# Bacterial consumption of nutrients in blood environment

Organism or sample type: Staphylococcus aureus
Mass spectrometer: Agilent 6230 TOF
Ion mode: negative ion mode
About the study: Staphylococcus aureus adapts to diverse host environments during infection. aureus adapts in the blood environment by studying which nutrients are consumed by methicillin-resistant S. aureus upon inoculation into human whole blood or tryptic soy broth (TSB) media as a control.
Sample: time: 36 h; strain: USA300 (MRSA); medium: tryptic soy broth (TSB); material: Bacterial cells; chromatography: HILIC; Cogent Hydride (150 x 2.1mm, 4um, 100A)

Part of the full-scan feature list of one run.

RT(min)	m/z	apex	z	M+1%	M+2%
4.32	430.229	1.5e4	-	-	-
4.32	573.309	1.4e4	-	-	-
4.32	300.042	1.2e4	-	-	-
4.32	292.118	1.2e4	-	-	-
4.32	688.311	1.0e4	-	-	-
4.32	508.240	9.9e3	-	-	-
4.32	880.441	9.6e3	-	-	-
4.32	580.283	9.5e3	-	-	-
4.32	564.306	9.4e3	-	-	-
4.32	622.300	9.4e3	-	-	-
4.32	557.270	9.1e3	-	-	-
4.32	293.168	9.0e3	-	-	-
4.32	737.444	8.7e3	-	-	-
4.32	566.276	8.1e3	-	-	-
4.32	568.305	7.9e3	-	-	-
4.32	569.241	7.8e3	-	-	-
4.32	232.940	7.6e3	-	-	-
4.32	432.202	7.5e3	-	-	-
4.32	176.090	7.4e3	-	-	-
4.32	232.055	6.8e3	-	-	-
4.34	178.026	5.1e4	-	-	-
4.34	426.179	4.0e4	-	-	-
4.34	596.286	2.9e4	1	45	-
4.34	456.225	2.5e4	-	-	-
4.34	413.233	2.4e4	-	-	-
4.34	316.149	2.3e4	-	-	-
4.34	303.148	2.3e4	-	-	-
4.34	146.028	1.9e4	-	-	-
4.34	180.024	1.8e4	-	-	-
4.34	491.232	1.7e4	-	-	-
4.34	372.093	1.5e4	-	-	-
4.34	560.301	1.5e4	-	-	-
4.34	520.271	1.4e4	-	-	-
4.34	575.323	1.2e4	-	-	-
4.34	130.086	1.1e4	-	-	-
4.34	498.263	1.0e4	-	-	-
4.34	306.021	9.7e3	-	-	-
4.34	492.239	9.7e3	-	-	-
4.34	182.029	9.3e3	-	-	-
4.34	103.002	9.1e3	-	-	-
4.34	568.315	8.9e3	-	-	-
4.34	306.122	8.8e3	-	-	-
4.34	460.184	8.6e3	-	-	-
4.34	611.291	8.0e3	-	-	-
4.34	181.019	7.6e3	-	-	-
4.34	171.064	7.5e3	-	-	-
4.34	679.370	7.4e3	-	-	-
4.34	371.120	7.2e3	-	-	-
4.36	142.050	3.7e4	-	-	-
4.36	116.927	3.4e4	-	-	-
4.36	499.206	2.9e4	-	-	-
4.36	521.235	2.5e4	-	-	-
4.36	256.046	2.5e4	-	-	-
4.36	352.135	1.8e4	-	-	-
4.36	497.224	1.8e4	-	-	-
4.36	140.985	1.8e4	-	-	-
4.36	337.125	1.5e4	-	-	-
4.36	427.273	1.4e4	-	-	-
4.36	556.288	1.3e4	-	-	-
4.36	611.194	1.2e4	-	-	-
4.36	197.966	1.1e4	-	-	-
4.36	205.044	8.5e3	-	-	-
4.36	570.259	7.0e3	-	-	-
4.36	545.245	6.6e3	-	-	-
4.37	465.241	4.7e4	-	-	-
4.37	327.114	4.3e4	-	-	-
4.37	265.094	4.0e4	-	-	-
4.37	319.121	3.3e4	-	-	-
4.37	317.133	2.6e4	-	-	-
4.37	242.034	2.4e4	-	-	-
4.37	300.155	2.2e4	-	-	-
4.37	441.195	2.2e4	-	-	-
4.37	102.956	2.0e4	-	-	-
4.37	279.102	1.9e4	-	-	-
4.37	267.091	1.7e4	-	-	-
4.37	318.124	1.4e4	-	-	-
4.37	506.250	1.2e4	-	-	-
4.37	496.303	1.2e4	-	-	-
4.37	236.083	1.1e4	-	-	-
4.37	414.191	1.0e4	-	-	-
4.37	546.278	9.5e3	-	-	-
4.37	683.312	8.8e3	-	-	-
4.37	305.103	8.4e3	-	-	-
4.37	361.140	8.1e3	-	-	-
4.37	298.101	7.9e3	-	-	-
4.37	609.293	7.5e3	-	-	-
4.37	548.271	7.2e3	-	-	-
4.37	831.458	6.9e3	-	-	-
4.39	287.133	3.2e4	-	-	-
4.39	464.237	2.4e4	-	-	-
4.39	351.094	2.4e4	-	-	-
4.39	483.219	1.8e4	-	-	-
4.39	411.116	9.9e3	-	-	-
4.39	231.013	8.4e3	-	-	-
4.41	119.035	3.8e4	-	-	-
4.41	511.233	2.9e4	-	-	-
4.41	478.214	2.8e4	-	-	-
4.41	291.090	2.3e4	-	-	-
4.41	290.132	1.3e4	-	-	-
4.41	506.254	1.2e4	-	-	-
4.41	424.183	1.0e4	-	-	-
4.41	800.435	1.0e4	-	-	-
4.41	398.168	9.4e3	-	-	-
4.41	566.284	7.9e3	-	-	-
4.41	600.281	7.8e3	-	-	-
4.41	562.287	6.5e3	-	-	-
4.42	208.970	4.2e4	-	-	-
4.42	443.239	3.9e4	-	-	-
4.42	449.230	2.6e4	-	-	-
4.42	387.130	1.8e4	-	-	-
4.42	396.158	1.7e4	-	-	-
4.42	503.249	9.5e3	-	-	-
4.42	575.309	9.1e3	-	-	-
4.42	533.224	8.5e3	-	-	-
4.42	550.306	7.9e3	-	-	-
4.44	309.116	3.3e4	-	-	-
4.44	451.057	1.5e4	-	-	-
4.44	384.140	9.4e3	-	-	-
4.44	310.096	9.2e3	-	-	-
4.44	204.971	7.2e3	-	-	-
4.46	342.163	1.7e4	-	-	-
4.46	642.282	1.2e4	-	-	-
4.46	539.141	1.1e4	-	-	-
4.46	625.303	9.2e3	-	-	-
4.47	273.142	3.4e4	-	-	-
4.47	456.224	1.8e4	-	-	-
4.47	473.061	1.6e4	-	-	-
4.47	346.143	1.1e4	-	-	-
4.47	798.406	1.1e4	-	-	-
4.47	369.106	9.5e3	-	-	-
4.47	571.252	8.6e3	-	-	-
4.47	734.364	8.3e3	-	-	-
4.47	484.223	8.1e3	-	-	-
4.47	609.286	7.7e3	-	-	-
4.47	309.024	7.2e3	-	-	-
4.47	257.063	6.8e3	-	-	-
4.49	256.070	1.6e4	-	-	-
4.49	471.195	1.2e4	-	-	-
4.49	536.202	1.1e4	-	-	-
4.49	238.930	9.7e3	-	-	-
4.49	616.260	9.3e3	-	-	-
4.49	968.007	7.7e3	-	-	-
4.49	378.918	7.5e3	-	-	-
4.49	111.863	7.3e3	-	-	-
4.49	629.297	6.9e3	-	-	-
4.51	449.060	2.7e4	-	-	-
4.51	343.109	2.1e4	-	-	-
4.51	348.165	2.0e4	-	-	-
4.51	765.374	1.8e4	-	-	-
4.51	378.167	1.7e4	-	-	-
4.51	461.088	1.2e4	-	-	-
4.51	747.236	1.1e4	-	-	-
4.51	521.089	8.4e3	-	-	-
4.51	315.129	8.2e3	-	-	-
4.51	571.243	8.2e3	-	-	-
4.51	599.282	6.8e3	-	-	-
4.51	510.229	6.3e3	-	-	-
4.52	459.092	3.2e4	-	-	-
4.52	453.102	2.8e4	-	-	-
4.52	585.261	1.8e4	-	-	-
4.52	537.108	1.6e4	-	-	-
4.52	527.078	1.4e4	-	-	-
4.52	684.319	1.2e4	-	-	-
4.52	594.244	9.0e3	-	-	-
4.52	511.060	8.3e3	-	-	-
4.52	660.291	7.0e3	-	-	-
4.52	889.407	6.9e3	-	-	-
4.52	714.436	6.5e3	-	-	-
4.52	561.288	6.4e3	-	-	-
4.52	643.301	6.4e3	-	-	-
4.54	781.402	5.1e4	1	49	-
4.54	455.103	2.9e4	-	-	-
4.54	184.020	1.6e4	-	-	-
4.54	384.154	1.2e4	-	-	-
4.54	197.966	8.8e3	-	-	-
4.54	504.186	8.8e3	-	-	-
4.54	517.048	6.3e3	-	-	-
4.54	799.404	6.2e3	-	-	-
4.56	593.226	2.8e4	-	-	-
4.57	489.254	2.9e4	-	-	-
4.57	387.120	2.3e4	-	-	-
4.57	717.214	1.8e4	-	-	-
4.57	531.238	1.6e4	-	-	-
4.57	307.091	1.5e4	-	-	-
4.57	766.375	1.1e4	-	-	-
4.57	739.197	7.5e3	-	-	-
4.57	218.045	6.6e3	-	-	-
4.59	234.991	1.6e4	-	-	-
4.59	341.099	1.0e4	-	-	-
4.59	532.261	9.7e3	-	-	-
4.61	302.076	5.0e4	-	-	-
4.61	93.007	4.4e4	-	-	-
4.61	758.249	4.4e4	1	36	-
4.61	234.032	2.4e4	-	-	-
4.61	304.073	1.8e4	-	-	-
4.61	266.100	1.6e4	-	-	-
4.61	615.265	1.5e4	-	-	-
4.61	1025.528	9.0e3	-	-	-
4.61	416.179	8.8e3	-	-	-
4.61	601.263	8.6e3	-	-	-
4.61	232.118	8.0e3	-	-	-
4.61	699.292	6.6e3	-	-	-
4.62	910.251	4.9e4	1	44	19
4.62	932.234	3.0e4	1	42	-
4.62	500.195	2.3e4	-	-	-
4.62	390.174	2.0e4	-	-	-
4.62	459.243	1.9e4	-	-	-
4.62	954.216	1.7e4	-	-	-
4.62	301.934	7.4e3	-	-	-
4.62	146.922	7.0e3	-	-	-
4.62	220.070	6.8e3	-	-	-
4.62	504.276	6.8e3	-	-	-
4.62	541.236	6.4e3	-	-	-
4.64	373.122	2.4e4	-	-	-
4.64	404.197	2.3e4	-	-	-
4.64	443.631	1.7e4	-	-	-
4.64	521.164	1.6e4	-	-	-
4.64	196.047	1.1e4	-	-	-
4.64	209.025	7.5e3	-	-	-
4.66	186.017	5.2e4	-	-	-
4.66	311.101	4.2e4	-	-	-
4.66	405.203	1.6e4	-	-	-
4.66	436.222	1.3e4	-	-	-
4.66	338.126	1.0e4	-	-	-
4.66	213.036	9.4e3	-	-	-
4.66	535.166	8.4e3	-	-	-
4.66	312.100	8.1e3	-	-	-
4.66	790.296	7.4e3	-	-	-
4.66	602.276	6.4e3	-	-	-
4.67	275.122	3.5e4	-	-	-
4.67	343.112	2.3e4	-	-	-
4.67	258.021	2.1e4	-	-	-
4.67	313.095	2.0e4	-	-	-
4.67	188.016	1.6e4	-	-	-
4.67	753.239	1.6e4	-	-	-
4.67	150.041	1.6e4	-	-	-
4.67	713.218	1.6e4	1	39	-
4.67	682.259	1.5e4	-	-	-
4.67	483.230	1.5e4	-	-	-
4.67	413.230	1.4e4	-	-	-
4.67	775.219	1.2e4	-	-	-
4.67	296.107	1.1e4	-	-	-
4.67	589.124	1.0e4	-	-	-
4.67	735.448	8.0e3	-	-	-
4.69	691.239	3.7e4	-	-	-
4.69	360.172	2.5e4	-	-	-
4.69	506.238	1.9e4	-	-	-
4.69	247.968	8.8e3	-	-	-
4.71	297.102	2.9e4	-	-	-
4.71	349.152	1.2e4	-	-	-
4.71	400.219	7.6e3	-	-	-
4.72	422.203	1.7e4	-	-	-
4.72	354.146	1.1e4	-	-	-
4.72	222.045	9.3e3	-	-	-
4.72	133.923	7.3e3	-	-	-
4.74	505.203	2.7e4	-	-	-
4.74	291.108	1.4e4	-	-	-
4.74	694.274	1.2e4	-	-	-
4.74	458.177	1.0e4	-	-	-
4.74	359.104	9.4e3	-	-	-
4.74	536.261	8.6e3	-	-	-
4.76	808.304	2.7e4	-	-	-
4.76	279.100	2.7e4	-	-	-
4.76	845.271	1.1e4	-	-	-
4.77	249.086	5.2e4	-	-	-
4.77	403.114	4.8e4	-	-	-
4.77	380.095	3.7e4	-	-	-
4.77	261.041	3.6e4	-	-	-
4.77	342.122	3.4e4	-	-	-
4.77	752.402	3.0e4	1	47	-
4.77	301.057	2.9e4	-	-	-
4.77	679.272	2.7e4	1	43	-
4.77	643.306	2.2e4	-	-	-
4.77	329.028	1.9e4	-	-	-
4.77	323.045	1.5e4	-	-	-
4.77	267.087	1.4e4	-	-	-
4.79	219.075	4.0e4	-	-	-
4.79	375.156	3.6e4	-	-	-
4.79	829.393	3.5e4	1	52	-
4.79	865.369	2.4e4	1	57	61
4.79	396.146	1.9e4	-	-	-
4.79	350.142	1.8e4	-	-	-
4.79	565.249	9.7e3	-	-	-
4.81	272.123	4.5e4	-	-	-
4.81	505.214	3.9e4	-	-	-
4.81	392.180	3.8e4	-	-	-
4.81	281.091	3.8e4	-	-	-
4.81	368.172	3.6e4	-	-	-
4.81	699.338	3.1e4	1	50	-
4.81	560.293	2.3e4	-	-	-
4.81	506.245	2.2e4	-	-	-
4.81	692.356	1.8e4	-	-	-
4.81	531.231	1.6e4	-	-	-
4.81	283.086	1.6e4	-	-	-
4.81	220.074	1.5e4	-	-	-
4.81	629.320	1.4e4	-	-	-
4.81	640.321	1.4e4	-	-	-
4.81	518.237	1.3e4	-	-	-
4.81	386.166	1.3e4	-	-	-
4.81	767.381	1.2e4	-	-	-
4.81	701.353	1.1e4	-	-	-
4.81	645.335	8.6e3	-	-	-
4.82	322.150	5.2e4	-	-	-
4.82	427.186	5.1e4	-	-	-
4.82	703.160	4.9e4	1	30	-
4.82	475.225	4.9e4	1	38	-
4.82	399.223	4.8e4	-	-	-
4.82	435.217	4.7e4	-	-	-
4.82	352.160	4.3e4	-	-	-
4.82	572.297	4.0e4	1	51	-
4.82	590.315	3.7e4	-	-	-
4.82	501.238	3.5e4	-	-	-
4.82	514.282	3.2e4	-	-	-
4.82	394.166	3.2e4	-	-	-
4.82	496.310	3.1e4	-	-	-
4.82	423.211	3.0e4	-	-	-
4.82	243.133	3.0e4	-	-	-
4.82	613.309	2.9e4	-	-	-
4.82	478.217	2.9e4	-	-	-
4.82	524.341	2.9e4	-	-	-
4.82	550.346	2.7e4	-	-	-
4.82	530.277	2.7e4	-	-	-
4.82	626.298	2.6e4	-	-	-
4.82	534.277	2.3e4	-	-	-
4.82	609.314	2.2e4	-	-	-
4.82	542.285	2.2e4	-	-	-
4.82	354.157	2.1e4	-	-	-
4.82	481.229	2.1e4	-	-	-
4.82	413.236	2.1e4	-	-	-
4.82	336.130	2.0e4	-	-	-
4.82	524.242	2.0e4	-	-	-
4.82	725.142	1.9e4	-	-	-
4.82	466.248	1.9e4	-	-	-
4.82	232.058	1.8e4	-	-	-
4.82	608.292	1.8e4	-	-	-
4.82	615.314	1.8e4	-	-	-
4.82	515.243	1.8e4	-	-	-
4.82	820.422	1.8e4	1	51	-
4.82	300.048	1.7e4	-	-	-
4.82	180.972	1.6e4	-	-	-
4.82	520.255	1.6e4	-	-	-
4.82	385.237	1.6e4	-	-	-
4.82	444.213	1.5e4	-	-	-
4.82	614.303	1.5e4	-	-	-
4.82	628.308	1.4e4	-	-	-
4.82	627.321	1.4e4	-	-	-
4.82	869.504	1.2e4	-	-	-
4.82	230.119	1.1e4	-	-	-
4.82	298.101	1.0e4	-	-	-
4.82	598.281	1.0e4	-	-	-
4.82	579.284	1.0e4	-	-	-
4.82	673.359	1.0e4	-	-	-
4.82	765.349	9.7e3	-	-	-
4.82	600.290	9.7e3	-	-	-
4.84	261.108	5.2e4	-	-	-
4.84	232.117	4.5e4	-	-	-
4.84	313.101	3.3e4	-	-	-
4.84	217.079	2.3e4	-	-	-
4.84	332.122	1.8e4	-	-	-
4.84	238.084	1.6e4	-	-	-
4.84	591.309	1.6e4	-	-	-
4.84	543.252	1.5e4	-	-	-
4.84	436.208	1.5e4	-	-	-
4.84	510.243	1.5e4	-	-	-
4.84	587.284	1.3e4	-	-	-
4.84	709.375	1.3e4	-	-	-
4.84	510.321	1.2e4	-	-	-
4.84	357.175	1.0e4	-	-	-
4.84	561.278	1.0e4	-	-	-
4.86	346.083	5.2e4	-	-	-
4.86	320.093	4.5e4	-	-	-
4.86	356.071	4.1e4	-	-	-
4.86	331.121	3.8e4	-	-	-
4.86	270.091	2.7e4	-	-	-
4.86	483.215	2.2e4	-	-	-
4.86	316.042	2.1e4	-	-	-
4.86	566.274	1.9e4	-	-	-
4.86	432.206	1.7e4	-	-	-
4.86	617.290	1.5e4	-	-	-
4.86	308.123	1.3e4	-	-	-
4.86	270.137	1.2e4	-	-	-
4.86	306.012	1.1e4	-	-	-
4.86	691.304	1.1e4	-	-	-
4.86	398.169	8.6e3	-	-	-
4.86	397.144	8.3e3	-	-	-
4.87	309.112	4.9e4	-	-	-
4.87	218.040	4.7e4	-	-	-
4.87	585.286	3.9e4	-	-	-
4.87	248.057	3.5e4	-	-	-
4.87	718.412	3.4e4	-	-	-
4.87	592.296	3.0e4	-	-	-
4.87	279.991	2.7e4	-	-	-
4.87	469.233	2.6e4	-	-	-
4.87	996.530	2.4e4	1	62	-
4.87	570.309	1.7e4	-	-	-
4.87	444.223	1.7e4	-	-	-
4.87	703.382	1.5e4	-	-	-
4.87	736.380	1.4e4	-	-	-
4.87	484.238	1.4e4	-	-	-
4.87	243.063	1.1e4	-	-	-
